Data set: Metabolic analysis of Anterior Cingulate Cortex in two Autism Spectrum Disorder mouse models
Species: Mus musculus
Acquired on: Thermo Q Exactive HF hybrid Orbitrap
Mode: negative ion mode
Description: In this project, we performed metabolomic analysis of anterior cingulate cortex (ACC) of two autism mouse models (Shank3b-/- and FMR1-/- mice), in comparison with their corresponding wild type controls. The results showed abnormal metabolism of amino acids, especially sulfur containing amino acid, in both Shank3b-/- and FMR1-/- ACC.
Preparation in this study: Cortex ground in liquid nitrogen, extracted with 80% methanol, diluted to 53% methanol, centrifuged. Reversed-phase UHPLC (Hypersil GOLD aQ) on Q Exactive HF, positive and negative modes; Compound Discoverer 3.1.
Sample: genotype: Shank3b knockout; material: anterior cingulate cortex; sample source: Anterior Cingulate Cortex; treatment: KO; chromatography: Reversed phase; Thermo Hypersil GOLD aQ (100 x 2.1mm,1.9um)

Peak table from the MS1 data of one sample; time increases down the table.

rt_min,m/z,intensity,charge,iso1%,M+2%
9.66,115.8990,2.9e5,-,-,-
9.66,820.0218,2.6e5,-,-,-
9.66,962.7222,2.5e5,-,-,-
9.66,885.5048,2.4e5,-,-,-
9.66,116.9057,2.0e5,-,-,-
9.66,763.3318,1.7e5,-,-,-
9.66,460.1773,1.6e5,-,-,-
9.66,884.9433,1.1e5,-,-,-
9.67,922.5675,3.0e5,-,-,-
9.67,115.9232,2.8e5,-,-,-
9.67,962.7695,2.1e5,-,-,-
9.67,116.9310,1.8e5,-,-,-
9.67,1006.4885,1.8e5,-,-,-
9.67,1054.6020,1.6e5,-,-,-
9.67,962.6784,1.5e5,-,-,-
9.67,885.4271,1.5e5,-,-,-
9.67,115.9165,1.3e5,-,-,-
9.67,160.8990,1.1e5,-,-,-
9.67,885.6655,2.8e5,-,-,-
9.67,819.9484,2.4e5,-,-,-
9.67,790.7004,2.0e5,-,-,-
9.67,851.3695,1.7e5,-,-,-
9.67,888.9444,1.4e5,-,-,-
9.67,850.8321,1.3e5,-,-,-
9.68,925.9807,1.4e5,-,-,-
9.69,888.7410,1.1e5,-,-,-
9.69,922.6127,2.2e5,-,-,-
9.69,737.8529,1.7e5,-,-,-
9.69,888.8618,1.3e5,-,-,-
9.69,763.3999,1.1e5,-,-,-
9.70,115.9441,3.0e5,-,-,-
9.70,962.5912,1.4e5,-,-,-
9.70,888.9021,1.1e5,-,-,-
9.70,885.7441,2.0e5,-,-,-
9.70,822.8353,1.9e5,-,-,-
9.70,925.8588,1.4e5,-,-,-
9.70,766.1918,1.3e5,-,-,-
9.70,921.8189,9.7e4,-,-,-
9.71,432.1822,5.1e5,1,23,-
9.71,171.1032,6.2e5,-,-,-
